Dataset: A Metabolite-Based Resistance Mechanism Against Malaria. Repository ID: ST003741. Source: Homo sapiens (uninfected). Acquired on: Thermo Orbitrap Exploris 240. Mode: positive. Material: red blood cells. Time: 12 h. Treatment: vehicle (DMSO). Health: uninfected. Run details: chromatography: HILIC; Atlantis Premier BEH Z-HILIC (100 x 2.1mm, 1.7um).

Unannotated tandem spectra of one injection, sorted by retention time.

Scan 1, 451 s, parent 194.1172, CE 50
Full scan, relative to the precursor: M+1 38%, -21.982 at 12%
strong (>30%): 135.044 194.117
medium (5-30%): 50.031 58.065 107.049

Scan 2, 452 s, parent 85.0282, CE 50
strong (>30%): 48.992

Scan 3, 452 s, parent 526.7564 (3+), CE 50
strong (>30%): 176.707 206.885 289.941 624.635 1490.697

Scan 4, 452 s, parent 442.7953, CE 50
strong (>30%): 62.067 84.029 111.044 122.924 212.143 289.012 349.962

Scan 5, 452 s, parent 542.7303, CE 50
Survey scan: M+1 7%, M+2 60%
strong (>30%): 122.924 206.886
medium (5-30%): 141.566 238.529
weak (<5%): 77.469 98.626 116.741 129.790 225.653

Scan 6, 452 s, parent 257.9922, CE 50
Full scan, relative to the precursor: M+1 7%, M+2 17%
strong (>30%): 50.248 55.433 92.090 112.242 175.652

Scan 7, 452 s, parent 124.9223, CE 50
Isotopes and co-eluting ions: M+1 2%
strong (>30%): 40.961
medium (5-30%): 55.547 65.365 87.505 94.442

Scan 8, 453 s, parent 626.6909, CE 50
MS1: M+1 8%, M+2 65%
strong (>30%): 122.924 206.886
medium (5-30%): 75.153 108.649 245.568 507.263

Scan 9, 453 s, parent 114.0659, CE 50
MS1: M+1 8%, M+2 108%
strong (>30%): 44.049 114.066
medium (5-30%): 72.081 86.072

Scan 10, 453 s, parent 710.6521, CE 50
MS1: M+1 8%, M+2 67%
strong (>30%): 122.924 206.885
medium (5-30%): 206.907 290.847 519.981 672.116 678.607

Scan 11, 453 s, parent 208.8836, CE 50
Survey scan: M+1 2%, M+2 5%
strong (>30%): 49.555 59.664 91.739 94.852 114.779 124.922

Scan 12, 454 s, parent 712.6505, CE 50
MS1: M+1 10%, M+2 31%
strong (>30%): 122.925 206.886
medium (5-30%): 124.922 246.041 290.848

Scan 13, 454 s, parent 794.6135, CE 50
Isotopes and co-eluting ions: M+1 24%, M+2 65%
strong (>30%): 122.924 206.886
medium (5-30%): 147.091 290.848 382.268 450.186 601.924

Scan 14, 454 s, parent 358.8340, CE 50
strong (>30%): 73.327 78.900

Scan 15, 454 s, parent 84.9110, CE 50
strong (>30%): 84.911
weak (<5%): 57.512

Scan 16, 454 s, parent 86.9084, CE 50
strong (>30%): 86.908
medium (5-30%): 42.895 44.449
weak (<5%): 41.454 41.524 75.573

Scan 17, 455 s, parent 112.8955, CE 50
strong (>30%): 44.049 70.065 96.081 112.895

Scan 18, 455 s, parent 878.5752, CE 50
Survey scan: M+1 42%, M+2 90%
strong (>30%): 122.924 206.886 290.846
medium (5-30%): 508.580

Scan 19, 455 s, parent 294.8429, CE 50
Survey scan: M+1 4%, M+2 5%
strong (>30%): 124.923 194.130 202.256 219.780

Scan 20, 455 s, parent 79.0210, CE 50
strong (>30%): 79.021
medium (5-30%): 63.998

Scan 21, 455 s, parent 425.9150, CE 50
strong (>30%): 53.170 56.829 81.898 92.309 94.148 137.687 172.460 223.596 223.640 257.993

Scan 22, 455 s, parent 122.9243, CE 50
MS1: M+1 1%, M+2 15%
strong (>30%): 76.094 80.049 122.925
medium (5-30%): 91.947 94.930

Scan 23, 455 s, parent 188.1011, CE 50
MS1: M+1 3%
strong (>30%): 97.074 125.070 129.064 142.096
medium (5-30%): 48.988 83.966

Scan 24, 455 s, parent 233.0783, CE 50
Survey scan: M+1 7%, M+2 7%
strong (>30%): 67.909 67.913 70.068 86.944 87.956 117.112 132.987 148.127 159.804 165.975 168.828 172.831 176.074 208.869

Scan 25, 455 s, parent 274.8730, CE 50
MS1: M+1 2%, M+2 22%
strong (>30%): 53.101 60.803 65.754 69.547 76.195 122.925 223.067

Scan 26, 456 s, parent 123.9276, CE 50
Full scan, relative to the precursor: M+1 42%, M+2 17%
strong (>30%): 80.399 94.495 104.605 116.392

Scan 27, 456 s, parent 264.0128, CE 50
strong (>30%): 65.027 98.025 124.039 185.194 214.074

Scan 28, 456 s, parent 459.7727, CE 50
strong (>30%): 64.998 109.054 122.925 158.966 211.138

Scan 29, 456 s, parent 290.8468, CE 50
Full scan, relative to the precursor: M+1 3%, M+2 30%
strong (>30%): 122.924

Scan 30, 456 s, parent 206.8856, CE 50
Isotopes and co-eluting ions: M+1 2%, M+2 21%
strong (>30%): 122.924

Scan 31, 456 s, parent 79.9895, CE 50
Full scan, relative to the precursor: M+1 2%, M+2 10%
strong (>30%): 80.049

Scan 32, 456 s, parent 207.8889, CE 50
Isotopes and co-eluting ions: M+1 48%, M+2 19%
strong (>30%): 62.490 62.682 66.413 75.628 178.961 186.665

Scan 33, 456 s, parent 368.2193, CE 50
strong (>30%): 223.042 228.427 341.065

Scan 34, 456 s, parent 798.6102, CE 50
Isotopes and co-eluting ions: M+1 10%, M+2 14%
strong (>30%): 118.133 122.925 124.923 206.886 208.884 592.102

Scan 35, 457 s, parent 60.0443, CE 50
strong (>30%): 43.018 60.044

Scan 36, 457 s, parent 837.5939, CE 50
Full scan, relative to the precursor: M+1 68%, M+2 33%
strong (>30%): 122.924 290.848 299.121 306.127 347.329 361.372

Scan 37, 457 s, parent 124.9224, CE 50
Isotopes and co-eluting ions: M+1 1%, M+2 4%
strong (>30%): 40.961

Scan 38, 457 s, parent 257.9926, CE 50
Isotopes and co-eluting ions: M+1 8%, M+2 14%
strong (>30%): 52.855 70.331 229.633

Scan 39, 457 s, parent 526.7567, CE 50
strong (>30%): 57.928 86.074 122.924 291.961 372.041 431.517 516.240

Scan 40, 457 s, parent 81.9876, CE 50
strong (>30%): 40.961
medium (5-30%): 46.950 54.245 65.289 66.399 71.121

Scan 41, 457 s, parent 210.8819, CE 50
strong (>30%): 49.602 174.396

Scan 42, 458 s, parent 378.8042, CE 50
strong (>30%): 75.896 197.405 257.179

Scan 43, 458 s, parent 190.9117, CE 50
strong (>30%): 52.676 59.200 72.704 86.239 88.289 97.268 120.392

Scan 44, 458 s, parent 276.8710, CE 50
strong (>30%): 51.567 57.329 122.763 122.988 172.209

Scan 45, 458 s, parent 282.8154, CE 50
strong (>30%): 65.501 80.843 94.064 111.479 112.896 114.894 131.397

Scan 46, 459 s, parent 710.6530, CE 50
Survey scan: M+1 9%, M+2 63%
strong (>30%): 122.924 206.886
medium (5-30%): 206.909 290.847

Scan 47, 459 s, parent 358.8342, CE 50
strong (>30%): 94.612 102.571 114.900 116.356 124.879

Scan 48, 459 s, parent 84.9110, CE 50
strong (>30%): 84.911
medium (5-30%): 41.333 46.824 46.827 47.479 49.235 50.241 51.090 73.363 74.585

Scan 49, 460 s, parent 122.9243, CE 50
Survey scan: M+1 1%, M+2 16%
strong (>30%): 122.924
medium (5-30%): 44.939 76.094

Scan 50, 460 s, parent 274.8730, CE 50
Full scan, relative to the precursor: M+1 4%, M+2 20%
strong (>30%): 52.611 63.336 117.747 122.924 211.339

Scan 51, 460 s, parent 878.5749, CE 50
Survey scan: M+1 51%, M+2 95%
strong (>30%): 122.925 206.886 290.847

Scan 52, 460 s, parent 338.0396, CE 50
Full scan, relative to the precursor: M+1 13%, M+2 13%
strong (>30%): 58.379 58.383 84.318 138.421 214.266 242.887 263.062

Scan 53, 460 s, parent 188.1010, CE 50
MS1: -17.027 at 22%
strong (>30%): 65.032 81.998 94.938 97.075 123.976 129.064 142.096

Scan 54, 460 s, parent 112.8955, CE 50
strong (>30%): 70.065 96.081 112.896

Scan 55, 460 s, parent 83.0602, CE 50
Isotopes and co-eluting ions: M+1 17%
strong (>30%): 42.034
medium (5-30%): 83.060

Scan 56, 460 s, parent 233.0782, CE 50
strong (>30%): 55.657 61.710 74.790 80.611

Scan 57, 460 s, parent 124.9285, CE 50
strong (>30%): 40.961

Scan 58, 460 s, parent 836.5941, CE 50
strong (>30%): 122.924 202.188 224.009 290.846 724.866

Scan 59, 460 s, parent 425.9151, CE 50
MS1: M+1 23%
strong (>30%): 114.227 118.226 118.682 162.259

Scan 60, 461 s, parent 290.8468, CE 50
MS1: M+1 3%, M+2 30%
strong (>30%): 122.924

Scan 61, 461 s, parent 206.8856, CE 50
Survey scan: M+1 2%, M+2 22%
strong (>30%): 122.924

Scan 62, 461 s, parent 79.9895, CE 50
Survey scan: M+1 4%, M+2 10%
strong (>30%): 57.197 64.839

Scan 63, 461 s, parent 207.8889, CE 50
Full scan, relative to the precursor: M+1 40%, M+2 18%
strong (>30%): 66.025 74.023 115.144 122.925 123.928

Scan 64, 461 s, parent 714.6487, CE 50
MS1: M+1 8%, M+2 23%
strong (>30%): 122.925 124.923 206.886 208.885
medium (5-30%): 213.132 278.872

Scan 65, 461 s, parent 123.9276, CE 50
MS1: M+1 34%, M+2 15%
strong (>30%): 64.547

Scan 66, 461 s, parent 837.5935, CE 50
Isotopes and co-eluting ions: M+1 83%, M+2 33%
strong (>30%): 122.925 157.785 205.283 206.885 251.140

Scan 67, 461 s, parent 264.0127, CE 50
strong (>30%): 134.520

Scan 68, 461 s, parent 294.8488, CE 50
strong (>30%): 124.923
medium (5-30%): 67.625 122.925 228.431

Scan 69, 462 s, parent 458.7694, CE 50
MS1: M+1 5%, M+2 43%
strong (>30%): 122.924
medium (5-30%): 206.886

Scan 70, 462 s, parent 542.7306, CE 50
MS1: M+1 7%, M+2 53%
strong (>30%): 122.924 206.886

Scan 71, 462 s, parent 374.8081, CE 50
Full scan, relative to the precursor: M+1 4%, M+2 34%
strong (>30%): 122.924
medium (5-30%): 206.887

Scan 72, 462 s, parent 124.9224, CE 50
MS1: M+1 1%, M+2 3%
strong (>30%): 40.961

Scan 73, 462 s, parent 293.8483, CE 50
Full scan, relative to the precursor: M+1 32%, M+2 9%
strong (>30%): 74.069 78.033 122.925 209.099

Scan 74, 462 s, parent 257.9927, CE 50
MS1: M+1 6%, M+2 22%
strong (>30%): 67.273 67.470 89.848 135.649 177.029

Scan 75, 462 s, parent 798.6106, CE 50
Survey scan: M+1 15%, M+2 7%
strong (>30%): 122.924 124.923 206.886 208.884
medium (5-30%): 142.818 290.847 292.846

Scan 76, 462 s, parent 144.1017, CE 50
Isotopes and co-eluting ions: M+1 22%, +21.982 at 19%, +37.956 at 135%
strong (>30%): 144.102
weak (<5%): 53.903 57.913 58.065 72.081

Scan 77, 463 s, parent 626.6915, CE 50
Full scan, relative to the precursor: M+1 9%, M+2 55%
strong (>30%): 122.924 206.886
medium (5-30%): 290.847

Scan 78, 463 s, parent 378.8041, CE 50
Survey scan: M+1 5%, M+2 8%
strong (>30%): 56.519 57.964 199.198

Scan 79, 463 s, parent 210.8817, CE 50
strong (>30%): 65.598 76.859 100.104 124.923 125.500 126.921 154.375

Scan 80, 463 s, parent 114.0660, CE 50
strong (>30%): 44.049 114.066
medium (5-30%): 41.051

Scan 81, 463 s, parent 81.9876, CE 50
strong (>30%): 40.961
medium (5-30%): 44.826 56.394

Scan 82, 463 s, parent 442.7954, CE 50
strong (>30%): 122.925 131.589 148.390 149.871 278.431 306.687

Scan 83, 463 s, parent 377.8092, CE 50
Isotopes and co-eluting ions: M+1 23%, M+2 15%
strong (>30%): 60.069 80.178 166.467

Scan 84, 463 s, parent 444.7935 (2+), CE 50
strong (>30%): 97.751 132.650 135.393 147.125 155.661 195.855 404.178 572.919 713.916

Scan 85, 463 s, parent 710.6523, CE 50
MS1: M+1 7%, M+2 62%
strong (>30%): 122.924 206.886
medium (5-30%): 290.847

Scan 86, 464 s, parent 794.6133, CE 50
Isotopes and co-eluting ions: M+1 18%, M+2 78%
strong (>30%): 122.924 206.886 290.847

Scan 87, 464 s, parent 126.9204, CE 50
strong (>30%): 40.961
medium (5-30%): 68.029 70.090 87.018

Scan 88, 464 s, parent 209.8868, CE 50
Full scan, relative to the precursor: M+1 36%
strong (>30%): 56.220 64.727 71.382 72.022 79.913 163.971

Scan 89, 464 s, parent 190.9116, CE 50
strong (>30%): 52.823 57.345 63.900 71.968 169.201

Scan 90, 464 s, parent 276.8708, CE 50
strong (>30%): 56.373 68.449 85.890 88.198 94.838

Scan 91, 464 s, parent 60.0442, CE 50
strong (>30%): 43.018 60.044
weak (<5%): 42.034 47.136
